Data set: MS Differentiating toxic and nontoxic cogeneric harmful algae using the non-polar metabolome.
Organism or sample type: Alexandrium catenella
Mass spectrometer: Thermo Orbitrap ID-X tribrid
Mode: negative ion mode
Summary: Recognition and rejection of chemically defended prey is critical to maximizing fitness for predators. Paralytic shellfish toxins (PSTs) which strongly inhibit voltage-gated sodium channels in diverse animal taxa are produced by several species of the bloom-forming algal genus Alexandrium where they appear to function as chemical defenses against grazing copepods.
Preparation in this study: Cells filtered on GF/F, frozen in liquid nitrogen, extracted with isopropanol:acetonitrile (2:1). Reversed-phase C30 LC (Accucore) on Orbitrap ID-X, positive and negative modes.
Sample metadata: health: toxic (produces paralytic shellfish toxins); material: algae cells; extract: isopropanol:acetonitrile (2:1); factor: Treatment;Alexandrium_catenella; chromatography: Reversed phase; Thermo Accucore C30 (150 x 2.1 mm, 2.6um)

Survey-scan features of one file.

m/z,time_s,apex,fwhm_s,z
478.272,90,4.1e5,6,1
479.212,90,7.4e4,17,-
397.010,90,7.2e4,8,-
284.997,90,7.1e4,24,-
813.353,90,1.0e5,7,-
672.277,90,8.7e4,8,-
721.365,90,8.7e4,8,-
549.266,90,8.5e4,6,-
580.349,91,2.9e5,9,-
823.467,91,1.7e5,7,-
536.233,92,1.0e5,7,-
383.280,92,8.1e4,7,-
671.349,92,4.2e5,8,1
233.155,92,1.4e5,7,-
653.317,92,1.1e5,7,-
379.156,92,1.1e5,9,-
688.425,92,8.1e4,4,-
1023.518,92,7.4e4,8,-
547.269,93,2.6e5,7,-
540.749,93,1.8e5,8,-
1018.632,93,1.5e5,6,1
291.161,93,1.2e5,8,-
620.313,93,1.2e5,9,-
511.292,93,9.5e4,9,-
312.168,93,9.3e4,10,-
376.249,93,7.7e4,5,-
546.743,93,7.3e4,5,-
321.210,93,4.0e5,8,1
490.243,93,2.5e5,5,1
422.255,93,1.9e5,7,1
751.406,93,1.0e5,24,-
556.348,93,9.3e4,8,-
412.226,93,8.1e4,6,-
1067.701,94,1.1e5,7,-
609.256,94,7.5e4,8,-
542.747,94,3.0e5,6,1
560.343,94,1.4e5,9,1
636.291,94,1.1e5,8,-
173.436,94,8.5e4,11,-
464.220,94,7.9e4,5,-
